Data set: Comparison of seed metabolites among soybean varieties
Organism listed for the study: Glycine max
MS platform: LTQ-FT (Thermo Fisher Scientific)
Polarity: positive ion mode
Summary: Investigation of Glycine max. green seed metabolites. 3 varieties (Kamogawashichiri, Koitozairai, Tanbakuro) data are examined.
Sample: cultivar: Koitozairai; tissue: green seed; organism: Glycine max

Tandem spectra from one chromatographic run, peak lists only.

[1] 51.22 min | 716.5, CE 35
576.5[36%]
575.5[100%]
573.5[8%]

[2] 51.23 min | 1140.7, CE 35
1124.9[2%]
1123.7[10%]
1122.6[24%]
1121.7[40%]
1112.8[2%]
1111.7[3%]
1084.7[7%]
1083.7[26%]
1082.7[60%]
1081.7[100%]
1053.7[5%]
1010.6[6%]

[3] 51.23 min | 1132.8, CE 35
1102.5[3%]
1101.5[100%]
1043.5[4%]
665.5[3%]

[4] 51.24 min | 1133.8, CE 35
1102.5[51%]
1101.5[100%]
1043.5[4%]

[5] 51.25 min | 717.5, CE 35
577.6[7%]
576.5[35%]
575.5[100%]
573.5[5%]

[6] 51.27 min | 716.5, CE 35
576.6[33%]
575.5[100%]
573.5[8%]

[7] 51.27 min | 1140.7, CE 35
1124.8[3%]
1123.7[10%]
1122.7[21%]
1121.7[36%]
1111.7[3%]
1084.7[6%]
1083.7[25%]
1082.7[58%]
1081.6[100%]
1054.6[2%]
1053.6[3%]
1011.6[4%]
1010.6[4%]

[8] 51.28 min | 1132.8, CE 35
1102.2[4%]
1101.4[100%]
1043.5[2%]
665.2[2%]

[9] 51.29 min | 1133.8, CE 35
1102.5[48%]
1101.5[100%]
1044.5[4%]
1043.3[2%]

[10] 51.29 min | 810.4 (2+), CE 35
1223.6[2%]
1222.6[6%]
1221.6[7%]
1166.7[2%]
1165.7[12%]
1164.6[20%]
1066.6[4%]
1065.6[6%]
994.6[5%]
793.7[5%]
793.0[4%]
788.7[9%]
788.0[9%]
737.7[19%]
736.6[100%]
728.1[6%]
727.3[3%]
723.4[4%]
722.7[11%]
691.0[3%]
681.1[10%]
680.1[58%]
671.2[2%]
667.0[5%]
666.1[16%]
456.3[2%]
308.3[3%]

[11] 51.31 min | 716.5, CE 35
576.5[36%]
575.5[100%]
573.4[11%]

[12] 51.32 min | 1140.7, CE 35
1123.7[11%]
1122.6[22%]
1121.7[42%]
1111.7[3%]
1084.8[6%]
1083.6[23%]
1082.6[50%]
1081.7[100%]
1053.6[4%]
1011.7[3%]
1010.7[5%]

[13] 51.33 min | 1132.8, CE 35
1102.6[3%]
1101.5[100%]
1083.6[2%]
1043.5[3%]
665.3[4%]

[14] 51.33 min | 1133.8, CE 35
1102.6[58%]
1101.5[100%]
1043.5[3%]
665.5[3%]

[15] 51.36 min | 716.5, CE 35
576.6[34%]
575.5[100%]
573.5[7%]

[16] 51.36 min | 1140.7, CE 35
1124.7[3%]
1123.7[8%]
1122.7[21%]
1121.7[42%]
1111.6[4%]
1084.7[7%]
1083.7[25%]
1082.7[54%]
1081.6[100%]
1054.7[3%]
1053.6[2%]
1011.5[2%]
1010.6[7%]

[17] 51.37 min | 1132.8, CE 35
1102.6[5%]
1101.5[100%]
1043.4[3%]
892.4[2%]
665.5[3%]

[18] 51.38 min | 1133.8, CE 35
1102.6[50%]
1101.5[100%]
1043.5[2%]

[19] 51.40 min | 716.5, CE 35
576.6[35%]
575.5[100%]
573.6[7%]

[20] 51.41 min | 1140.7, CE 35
1124.7[2%]
1123.7[9%]
1122.6[23%]
1121.7[32%]
1111.7[3%]
1084.7[5%]
1083.6[21%]
1082.7[50%]
1081.7[100%]
1054.6[2%]
1053.6[5%]
1011.6[3%]
1010.5[4%]

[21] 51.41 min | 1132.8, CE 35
1102.6[5%]
1101.4[100%]
1043.4[3%]
665.4[2%]

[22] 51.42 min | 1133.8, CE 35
1102.5[47%]
1101.5[100%]
1044.5[2%]
1043.5[3%]
665.3[2%]

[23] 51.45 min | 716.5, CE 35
576.5[36%]
575.5[100%]
574.8[9%]
573.5[10%]

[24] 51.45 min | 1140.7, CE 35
1123.7[7%]
1122.7[22%]
1121.6[38%]
1084.7[6%]
1083.6[23%]
1082.7[59%]
1081.6[100%]
1053.8[4%]
1011.6[3%]
1010.6[5%]
879.5[2%]

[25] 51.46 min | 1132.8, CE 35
1102.4[4%]
1101.4[100%]
1043.4[5%]
665.4[3%]

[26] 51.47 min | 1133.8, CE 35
1102.6[41%]
1101.5[100%]
1044.4[2%]
1043.5[2%]

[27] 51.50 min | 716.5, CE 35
576.6[35%]
575.5[100%]
573.4[6%]

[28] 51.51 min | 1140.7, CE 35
1124.6[3%]
1123.7[8%]
1122.7[21%]
1121.7[39%]
1111.6[3%]
1084.7[4%]
1083.6[23%]
1082.7[53%]
1081.7[100%]
1054.7[2%]
1053.6[2%]
1011.6[2%]
1010.5[5%]
914.5[2%]

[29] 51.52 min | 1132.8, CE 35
1102.5[2%]
1101.5[100%]
1083.8[2%]
1043.5[6%]
665.3[5%]

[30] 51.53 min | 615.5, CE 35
598.6[33%]
597.5[100%]
596.5[6%]
545.5[8%]
542.6[5%]
541.6[15%]
540.9[5%]
531.6[10%]
524.7[11%]
523.5[30%]
506.6[6%]
505.6[11%]
504.9[6%]
503.6[8%]
502.9[6%]
491.5[10%]
489.5[8%]
475.4[6%]
449.6[6%]
435.3[6%]
421.4[6%]
407.5[5%]
403.5[6%]
387.5[5%]
385.5[5%]
339.4[8%]
337.4[14%]
335.3[6%]
333.3[5%]
325.4[5%]
317.3[6%]
269.4[5%]
261.3[5%]
259.3[5%]
243.3[6%]
227.3[5%]

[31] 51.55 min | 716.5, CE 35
576.6[30%]
575.5[100%]
573.4[8%]

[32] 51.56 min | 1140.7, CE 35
1124.8[3%]
1123.7[9%]
1122.6[23%]
1121.7[39%]
1112.9[2%]
1111.7[3%]
1084.6[7%]
1083.7[20%]
1082.7[61%]
1081.7[100%]
1054.7[3%]
1053.7[4%]
1011.8[2%]
1010.7[6%]
914.5[2%]

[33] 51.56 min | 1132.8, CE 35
1102.4[4%]
1101.4[100%]
1043.4[3%]
892.3[3%]
665.3[4%]

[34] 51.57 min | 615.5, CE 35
598.6[36%]
597.5[100%]
579.4[6%]
559.5[5%]
545.4[10%]
542.4[5%]
541.5[21%]
532.5[5%]
531.5[9%]
524.5[14%]
523.5[30%]
517.5[13%]
506.4[6%]
505.5[9%]
503.5[9%]
500.5[4%]
489.4[8%]
485.4[6%]
475.5[4%]
449.6[6%]
447.5[4%]
445.5[4%]
435.4[4%]
413.3[6%]
411.5[6%]
391.4[5%]
375.5[4%]
351.2[4%]
339.6[6%]
337.4[10%]
335.4[5%]
329.4[4%]
317.4[5%]
311.4[5%]
297.4[4%]
261.4[4%]

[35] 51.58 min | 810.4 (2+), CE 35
1223.6[3%]
1222.6[3%]
1221.6[9%]
1166.7[3%]
1165.6[12%]
1164.6[19%]
1066.5[7%]
1065.5[9%]
995.5[2%]
994.4[5%]
794.1[5%]
793.3[5%]
789.1[2%]
788.1[15%]
780.4[2%]
737.6[20%]
736.6[100%]
728.6[3%]
727.6[3%]
723.2[9%]
722.4[12%]
681.5[4%]
680.5[32%]
679.8[31%]
679.2[3%]
666.6[12%]
665.9[12%]
616.5[2%]
456.3[2%]
439.4[2%]
308.3[4%]

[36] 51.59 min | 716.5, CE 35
576.6[37%]
575.5[100%]
574.9[8%]
573.5[10%]

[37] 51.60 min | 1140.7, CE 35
1123.7[11%]
1122.7[21%]
1121.7[40%]
1111.6[3%]
1084.6[5%]
1083.7[22%]
1082.7[59%]
1081.7[100%]
1054.7[3%]
1053.6[4%]
1011.7[3%]
1010.6[5%]
914.7[2%]

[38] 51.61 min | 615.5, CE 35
598.5[25%]
597.5[100%]
579.5[7%]
573.6[7%]
559.6[5%]
545.7[5%]
542.5[4%]
541.5[15%]
531.5[7%]
524.4[10%]
523.5[26%]
519.5[4%]
517.3[6%]
506.5[5%]
505.4[15%]
503.4[7%]
499.3[4%]
491.3[7%]
489.5[7%]
477.3[4%]
475.6[4%]
461.5[5%]
445.5[5%]
415.2[4%]
413.5[6%]
407.4[4%]
339.4[5%]
337.3[12%]
335.3[7%]
333.3[5%]
319.2[4%]
279.4[4%]
261.4[5%]
259.1[5%]
255.2[4%]
213.3[5%]

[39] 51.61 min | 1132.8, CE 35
1102.5[4%]
1101.5[100%]
1043.5[3%]
665.4[4%]

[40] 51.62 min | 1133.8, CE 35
1102.6[41%]
1101.5[100%]
